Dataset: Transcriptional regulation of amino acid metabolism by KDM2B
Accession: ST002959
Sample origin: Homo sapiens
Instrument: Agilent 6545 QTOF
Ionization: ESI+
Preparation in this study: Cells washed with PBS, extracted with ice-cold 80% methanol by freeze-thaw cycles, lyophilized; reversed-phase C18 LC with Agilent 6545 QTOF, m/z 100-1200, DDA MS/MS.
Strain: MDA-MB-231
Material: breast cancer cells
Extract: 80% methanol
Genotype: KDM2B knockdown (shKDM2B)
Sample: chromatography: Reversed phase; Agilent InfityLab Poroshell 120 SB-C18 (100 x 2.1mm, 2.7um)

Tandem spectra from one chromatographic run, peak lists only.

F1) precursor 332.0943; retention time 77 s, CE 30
117.0730 133
136.0479 226
143.0319 143
151.0473 167
154.0583 154
164.9305 301
180.9047 312
212.0541 124
214.0065 316
252.0829 255
296.0728 490
314.0853 999
315.0860 93
332.0922 915

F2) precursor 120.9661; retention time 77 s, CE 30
53.0241 51
56.0503 427
74.0607 999
102.0551 268

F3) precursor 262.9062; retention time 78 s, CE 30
80.9483 11
82.9457 42
90.0557 50
124.9377 12
132.0774 999
134.0443 13
142.9487 178
164.9300 875
226.8848 13
244.8946 54

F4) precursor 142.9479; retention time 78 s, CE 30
50.9371 112
78.9864 116
104.9716 129
124.9376 999
142.9485 668

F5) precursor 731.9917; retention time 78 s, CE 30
80.9483 170
164.9298 261
266.8779 487
308.8858 174
338.9003 278
358.9289 275
368.0111 442
380.9093 301
449.9297 198
469.9558 196
470.9612 406
492.9404 999
631.0344 359
696.0267 325

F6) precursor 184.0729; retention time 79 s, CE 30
60.0819 52
86.0971 227
87.1006 7
124.9998 109
184.0724 999

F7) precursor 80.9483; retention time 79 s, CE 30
53.0394 28
63.0074 19
64.9977 13
65.9946 50
79.0550 36
80.9484 999

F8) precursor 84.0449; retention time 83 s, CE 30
55.0552 9
56.0503 209
57.0346 10
84.0455 999

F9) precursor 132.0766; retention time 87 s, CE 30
56.9432 82
72.0818 64
72.9379 25
74.9532 57
86.0970 26
88.0222 70
88.9689 48
90.0557 999
90.9482 29
104.9634 90
105.0706 22
114.0912 151
118.9425 64
132.0774 811

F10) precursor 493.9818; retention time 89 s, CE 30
124.9375 126
142.9487 170
164.9296 214
226.8848 69
238.9706 40
244.8951 173
256.9814 42
347.0249 45
358.9293 48
374.0236 999
375.0269 78
392.0342 411
475.9723 65
493.9892 44

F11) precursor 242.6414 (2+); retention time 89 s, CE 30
84.0813 220
88.0403 904
116.0344 185
134.0456 563
153.6128 481
185.1286 680
197.6435 231
234.1283 226
240.1699 398
242.6423 999
306.2159 356
334.2145 245
351.2386 389
369.2468 464

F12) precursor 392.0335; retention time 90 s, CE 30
102.0550 13
124.9376 999
142.9486 72
148.0597 19
149.0233 25
164.9304 14
180.0257 20
199.0715 11
217.0817 12
256.9811 54
290.0853 189
374.0232 250
375.0261 20
392.0334 203

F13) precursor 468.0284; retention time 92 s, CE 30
80.9483 41
119.0102 251
120.9660 320
134.0279 48
136.0625 111
158.0437 999
174.0376 29
180.9043 33
200.9334 91
234.9983 266
250.0941 202
272.0760 65
370.0490 428
371.0567 28

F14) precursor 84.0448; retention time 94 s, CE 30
55.0553 11
56.0503 203
57.0345 8
84.0455 999

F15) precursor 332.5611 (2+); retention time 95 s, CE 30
97.0291 137
106.0290 19
123.0558 999
124.0590 52
136.0625 764
137.0669 32
216.0271 12
232.0844 44
330.0603 12
348.0715 119
349.0717 11
428.0364 68

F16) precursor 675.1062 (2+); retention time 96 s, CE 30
97.0290 102
136.0625 971
200.9331 278
232.0839 283
250.0936 392
296.9529 461
314.9622 258
348.0695 169
428.0333 955
429.0434 93
450.0197 999
451.0259 93
524.0582 176
564.0553 96

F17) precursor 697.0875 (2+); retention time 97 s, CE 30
97.0291 273
136.0623 810
200.9329 294
222.9149 249
250.0937 520
296.9528 470
314.9625 282
318.9334 314
332.0513 175
336.9480 355
348.0703 243
450.0205 999
471.9991 906
568.0156 326

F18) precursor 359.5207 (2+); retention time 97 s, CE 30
57.0710 54
71.0863 56
97.0291 39
123.0558 999
124.0589 53
136.0625 102
201.0305 125
278.0768 73
312.0612 71
313.0461 76
330.0750 258
367.9250 70
401.9884 87
481.9576 278

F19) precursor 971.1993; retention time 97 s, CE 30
97.0291 68
123.0561 15
136.0625 755
137.0673 16
179.0494 34
232.0839 230
250.0936 21
308.0894 25
348.0696 120
428.0336 999
429.0433 65
444.0942 50
524.0580 128
542.0659 26

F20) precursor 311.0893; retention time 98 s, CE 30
76.0223 407
78.0185 999
84.0453 249
118.0129 116
130.0496 276
146.0070 169
162.0221 161
163.0245 84
164.0172 846
165.0203 96
179.0474 92
181.0446 519
182.0476 64
235.0526 192

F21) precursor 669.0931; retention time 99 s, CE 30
76.0225 139
162.0218 252
179.0493 765
233.0594 217
258.9853 116
286.9800 176
290.0807 62
308.0893 357
330.0747 75
343.9975 317
361.0147 53
362.0122 999
363.0136 79
380.0217 269

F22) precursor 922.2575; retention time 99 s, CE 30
76.0224 78
130.0495 23
162.0218 142
179.0493 778
180.0519 24
233.0595 214
245.0583 24
290.0807 24
291.0617 25
308.0895 999
309.0922 65

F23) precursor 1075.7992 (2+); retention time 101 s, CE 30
162.0218 112
179.0493 339
180.0515 17
233.0594 98
234.0616 11
245.0583 11
290.0807 10
291.0613 12
308.0894 999
309.0921 107
310.0882 33

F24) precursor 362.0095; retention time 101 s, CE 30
214.9948 108
232.9685 139
233.9530 170
242.9850 64
250.9786 93
254.9879 107
258.9818 999
270.9789 98
286.9762 395
298.0139 87
310.0123 65
316.0025 81
343.9984 178
362.0131 154

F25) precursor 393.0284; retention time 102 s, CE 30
149.0233 400
200.9551 191
228.0007 241
235.0054 188
243.0120 216
258.0003 223
258.9818 234
273.9671 191
289.0154 559
344.0037 208
346.0409 999
348.0388 199
362.0125 302
364.0462 267

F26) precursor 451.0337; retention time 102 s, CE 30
136.0625 236
200.9335 629
223.0131 247
228.0007 246
229.9792 303
243.0120 337
258.9858 332
273.9714 368
284.0339 238
286.9759 303
289.0192 604
343.9977 479
352.0573 737
362.0142 999

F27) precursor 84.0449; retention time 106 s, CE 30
55.0552 14
56.0503 198
57.0341 7
84.0455 999

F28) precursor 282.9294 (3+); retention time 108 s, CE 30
59.0320 100
71.0863 233
75.0269 129
77.0422 92
85.1017 117
91.0577 97
117.0738 88
150.0776 397
209.9366 101
218.9133 999
236.9234 302
264.1334 129
264.9647 103
282.9288 134

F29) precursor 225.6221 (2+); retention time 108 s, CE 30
56.0503 764
57.0709 164
71.2229 161
74.0608 188
84.0814 715
104.0535 999
129.1025 522
130.0864 433
145.0978 186
147.1125 829
173.0920 142
218.1511 367
302.1154 145
319.1982 197

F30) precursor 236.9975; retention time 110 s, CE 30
57.0709 38
62.9824 84
90.9770 126
103.0135 165
131.0085 47
132.9876 999
134.0264 38
147.0025 125
156.9863 47
174.9975 20
190.9933 22
192.0667 34
218.9874 24
236.9999 183

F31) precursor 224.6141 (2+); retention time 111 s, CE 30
57.0705 221
71.6709 171
83.0862 167
84.0812 999
85.0661 178
95.0863 251
123.1180 158
129.1025 295
130.0876 180
165.0547 446
169.0850 161
175.0524 319
224.6168 224
231.0780 269

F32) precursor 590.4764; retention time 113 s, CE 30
71.8854 6
97.0292 6
136.0625 7
152.0573 8
590.4739 999

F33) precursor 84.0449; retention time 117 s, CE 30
56.0503 347
84.0455 999

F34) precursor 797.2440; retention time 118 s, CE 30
76.8732 17
77.0955 17
86.9589 18
92.8837 17
136.0610 21
152.0321 999
153.0365 25
164.8618 18
261.2898 20
281.0738 118
372.3208 20
403.4910 19
464.7596 20
546.5459 20

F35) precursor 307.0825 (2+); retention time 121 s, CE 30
76.0400 251
84.0454 920
130.0495 999
140.0165 72
162.0217 99
177.0327 312
179.0492 246
209.0055 79
211.0202 83
231.0446 373
235.0189 195
243.0441 118
257.0751 114
355.0720 159

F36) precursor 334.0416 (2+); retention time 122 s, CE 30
76.0401 333
84.0448 999
130.0496 977
142.0328 153
145.0611 136
211.0724 156
231.0445 538
258.9820 169
286.9802 130
288.0667 243
290.9544 151
328.0208 123
359.9960 505
362.0074 191

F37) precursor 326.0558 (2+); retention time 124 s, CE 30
84.0455 567
98.9845 999
130.0498 575
156.0780 421
174.9927 249
181.0615 343
233.0259 275
239.0231 459
257.0746 667
294.5414 301
312.0493 257
344.0224 630
362.0315 234
378.0135 409

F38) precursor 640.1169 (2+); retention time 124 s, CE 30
177.0329 328
209.0064 139
211.0201 164
231.0445 756
235.0194 171
288.0628 288
289.0203 152
317.0136 160
355.0718 999
361.0015 180
362.0076 133
409.0840 247
484.1119 174
667.0692 147

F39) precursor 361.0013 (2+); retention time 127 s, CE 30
57.0709 525
70.4685 999
71.0863 347
72.4623 267
84.0448 596
119.0706 357
130.0496 414
175.5433 338
258.9858 663
298.9775 326
318.9442 300
343.9977 503
415.9245 341
436.5835 284

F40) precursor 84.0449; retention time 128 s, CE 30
55.0551 15
56.0503 209
57.0341 6
71.9525 7
84.0455 999

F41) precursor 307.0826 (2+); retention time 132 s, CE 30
69.4981 78
76.0401 242
84.0454 930
130.0508 999
162.0217 130
177.0325 333
179.0491 264
209.0055 75
211.0200 102
231.0443 396
235.0221 212
243.0440 119
257.0781 106
355.0718 170

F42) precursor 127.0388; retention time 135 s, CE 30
55.0552 74
70.0663 59
71.0499 98
81.0707 104
82.0657 151
83.0862 117
85.0512 88
93.0470 61
109.0291 231
127.0394 999

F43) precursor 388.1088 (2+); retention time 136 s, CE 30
69.0342 145
74.0064 270
76.0400 337
84.0447 580
127.0391 254
130.0495 999
136.0624 487
177.0327 430
208.0598 193
231.0446 314
243.0446 251
299.2766 207
355.0726 257
386.1015 234

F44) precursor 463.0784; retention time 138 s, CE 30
55.9350 135
136.0763 267
165.0547 132
182.0801 109
192.0112 121
238.0168 335
254.0105 999
266.0364 127
282.0068 355
310.0219 193
371.0707 388
399.0612 340
417.0773 643
418.0809 104

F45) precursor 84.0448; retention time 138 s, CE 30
53.0032 6
55.0552 14
56.0503 209
84.0447 999

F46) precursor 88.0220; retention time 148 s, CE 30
56.0503 32
60.0452 25
69.0707 26
70.0662 999
72.9988 64

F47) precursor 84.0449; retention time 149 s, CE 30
53.0032 6
55.0552 12
56.0503 190
71.9525 5
84.0455 999

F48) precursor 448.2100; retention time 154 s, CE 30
86.0969 131
132.1019 26
188.0388 30
201.0686 32
204.0323 34
215.0847 49
226.1120 108
227.1151 36
258.1025 40
271.1121 164
289.1223 257
299.1050 178
317.1153 999
318.1202 116

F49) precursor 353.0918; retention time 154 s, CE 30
69.0707 31
78.0056 15
86.0971 920
87.1006 44
125.8378 16
132.1019 999
133.1055 46
136.0625 59
221.9997 159
226.0509 38
235.7658 16
240.0062 151
289.1226 26
317.1161 91

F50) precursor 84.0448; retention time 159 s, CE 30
55.0552 16
56.0503 195
84.0455 999

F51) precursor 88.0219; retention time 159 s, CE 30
56.0502 44
68.0504 25
69.0706 42
70.0657 999
72.9988 81

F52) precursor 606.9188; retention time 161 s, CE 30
97.0292 36
136.0623 999
137.0660 24
164.0576 165
231.0747 28
312.0510 31
330.8501 39
384.9241 22
395.9198 32
407.8539 50
446.8856 66
464.8935 87
475.8836 28
560.9172 60

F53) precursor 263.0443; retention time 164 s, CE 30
55.9354 20
71.9299 29
72.9380 22
86.0971 999
89.9407 15
90.9484 22
101.9644 18
114.9724 13
132.1019 956
158.0270 64
173.0143 16
176.0365 38
191.0233 14
232.0271 13

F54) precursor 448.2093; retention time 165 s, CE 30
86.0969 148
155.0035 39
158.0268 33
188.0364 34
204.0323 35
212.0359 31
226.1116 110
227.1151 33
258.1025 34
271.1115 104
289.1224 225
299.1045 167
317.1153 999
318.1197 125

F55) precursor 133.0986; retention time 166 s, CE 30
50.6476 46
66.6085 46
68.7225 44
71.6053 96
76.4150 49
86.0972 999
87.1006 197

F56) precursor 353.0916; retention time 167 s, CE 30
53.0222 20
86.0970 862
87.1006 30
102.9212 17
132.1017 999
217.9217 17
221.9986 148
230.1050 17
240.0078 145
246.2892 21
276.8717 18
299.1050 20
317.1153 67
318.1192 19

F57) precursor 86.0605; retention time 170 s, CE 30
53.0032 19
54.9395 17
58.0660 24
69.0707 114
86.0607 999

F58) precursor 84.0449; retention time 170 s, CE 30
55.0552 20
56.0503 203
67.0552 6
84.0455 999

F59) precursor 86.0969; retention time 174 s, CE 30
56.0507 117
58.0660 250
69.0343 999
71.0738 207

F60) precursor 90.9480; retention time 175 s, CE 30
53.8930 66
55.9354 121
72.0818 999
72.9378 646

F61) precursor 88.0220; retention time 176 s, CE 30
56.0503 36
60.0452 28
69.0709 38
70.0663 999
72.9988 79

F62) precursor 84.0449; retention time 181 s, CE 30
55.0553 19
56.0503 189
71.9525 8
84.0455 999

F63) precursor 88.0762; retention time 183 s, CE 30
56.0503 11
69.0707 10
70.0662 251
72.9988 19
88.0763 999

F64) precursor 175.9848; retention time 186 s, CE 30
76.0224 36
86.0062 27
88.0222 999
89.0256 30
114.9572 187
115.9645 117
116.9719 64
117.9802 162
130.0327 867
131.0363 54
132.9670 67
143.9595 39
161.0096 29
161.9690 48

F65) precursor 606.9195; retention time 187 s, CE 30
97.0292 35
136.0624 999
164.0575 181
178.0718 27
231.0747 26
312.0510 28
329.8365 27
330.8444 31
384.9241 38
407.8539 49
446.8845 77
464.8957 86
475.8836 31
560.9172 54

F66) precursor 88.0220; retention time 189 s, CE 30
56.0502 39
69.0709 34
70.0657 999
72.9987 81

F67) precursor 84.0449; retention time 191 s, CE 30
55.0552 18
56.0503 192
71.9525 12
84.0455 999

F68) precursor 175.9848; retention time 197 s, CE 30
74.9384 31
88.0222 999
89.0256 32
114.9572 239
115.9644 143
116.9717 114
117.9801 207
130.0327 929
131.0359 54
132.9673 80
133.9750 35
143.9590 52
161.0095 29
161.9691 56

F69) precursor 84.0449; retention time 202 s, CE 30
55.0553 23
56.0503 196
57.0345 6
84.0447 999

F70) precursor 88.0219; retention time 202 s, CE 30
56.0503 39
69.0708 45
70.0657 999
72.9989 62

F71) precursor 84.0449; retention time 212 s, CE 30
55.0551 23
56.0503 217
71.9525 7
84.0455 999

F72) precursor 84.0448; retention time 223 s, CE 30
55.0552 17
56.0503 198
56.9660 7
71.9525 6
84.0448 999

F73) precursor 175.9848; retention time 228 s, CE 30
74.9384 33
86.0061 30
88.0222 999
89.0255 30
114.9571 272
115.9644 148
116.9718 106
117.9801 206
130.0327 868
131.0359 62
132.9670 111
133.9744 30
143.9594 44
161.9691 65

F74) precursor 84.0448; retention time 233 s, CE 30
55.0552 29
56.0503 177
71.9525 6
84.0448 999

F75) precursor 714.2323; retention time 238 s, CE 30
55.9354 376
120.0813 117
165.9719 463
183.9828 290
192.9815 110
210.9914 212
211.9773 114
294.0812 999
295.0836 101
339.0769 113
340.0858 517
341.0874 112
367.0758 156
385.0825 737

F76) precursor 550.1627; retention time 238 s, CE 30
55.9354 147
69.9657 70
120.0809 197
165.9712 165
166.0868 68
176.0158 127
220.0039 72
222.0212 421
238.0165 445
339.0767 463
340.0817 72
367.0755 524
385.0820 999
386.0882 141

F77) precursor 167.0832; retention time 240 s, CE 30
103.0549 17
107.0488 11
120.0813 999
121.0847 139
131.0497 34
149.0594 19

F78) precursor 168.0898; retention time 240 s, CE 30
104.0583 16
108.0529 11
120.0811 249
121.0846 999
122.0878 85
132.0526 44
150.0637 26
168.0922 18

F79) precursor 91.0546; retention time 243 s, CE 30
60.0452 100
65.0390 104
72.0817 977
72.9379 192
91.0551 999

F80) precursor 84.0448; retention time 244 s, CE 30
55.0552 23
56.0503 197
71.9525 9
84.0448 999

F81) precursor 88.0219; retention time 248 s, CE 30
56.0502 29
68.0504 24
69.0707 43
70.0657 999
72.9988 76

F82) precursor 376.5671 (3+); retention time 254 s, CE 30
84.0812 411
86.0970 488
103.3245 74
129.1023 999
143.1175 266
171.1133 89
174.5723 74
308.1819 102
349.7013 114
358.7034 617
619.3481 212
716.4033 458
717.4158 111
986.5172 83

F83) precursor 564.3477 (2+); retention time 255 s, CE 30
84.0813 218
86.0970 106
129.1024 999
228.1347 204
242.1840 150
299.2080 137
313.2201 133
327.2048 237
716.4003 988
717.4037 325
775.4443 78
815.4744 141
886.5119 550
887.5051 228

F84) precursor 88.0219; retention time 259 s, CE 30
56.0503 39
60.0452 22
69.0708 45
70.0662 999
72.9987 85

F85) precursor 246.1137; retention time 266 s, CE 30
113.0772 56
128.0763 53
129.0716 390
156.0705 45
157.0664 211
158.0981 220
174.0938 93
175.0771 43
185.0970 145
186.0924 942
210.0926 297
227.1082 140
228.1046 999
246.1130 251

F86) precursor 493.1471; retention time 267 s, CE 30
158.1170 97
202.1079 929
203.1121 71
244.0285 125
247.0498 92
256.0260 308
274.0357 999
275.0412 57
291.0438 59
292.0490 713
345.0777 245
362.0783 119
363.0868 89
457.1281 219

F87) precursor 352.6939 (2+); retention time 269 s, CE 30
70.9858 266
74.0608 714
84.0813 235
86.0971 999
116.0343 237
134.0455 571
221.6548 245
235.0908 288
272.1782 245
357.2134 609
442.3062 602
443.3048 216
543.3486 227
571.3416 268

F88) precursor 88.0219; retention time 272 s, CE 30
56.0502 47
68.0504 22
69.0708 43
70.0662 999
72.9988 70

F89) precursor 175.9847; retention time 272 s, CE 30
72.9379 25
74.9386 33
86.0068 26
88.0222 999
114.9571 270
115.9643 151
116.9717 115
117.9800 215
130.0326 841
131.0360 49
132.9671 107
133.9748 29
143.9589 44
161.9690 75

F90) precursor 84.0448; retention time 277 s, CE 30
55.0552 34
56.0503 183
56.9660 9
71.9525 7
84.0448 999

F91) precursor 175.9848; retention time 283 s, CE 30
72.0816 41
74.9384 48
87.0273 73
88.0222 999
114.9571 333
115.9644 208
116.9718 136
117.9800 256
130.0326 894
131.0362 51
132.9672 142
143.9590 60
159.0472 60
161.9688 92
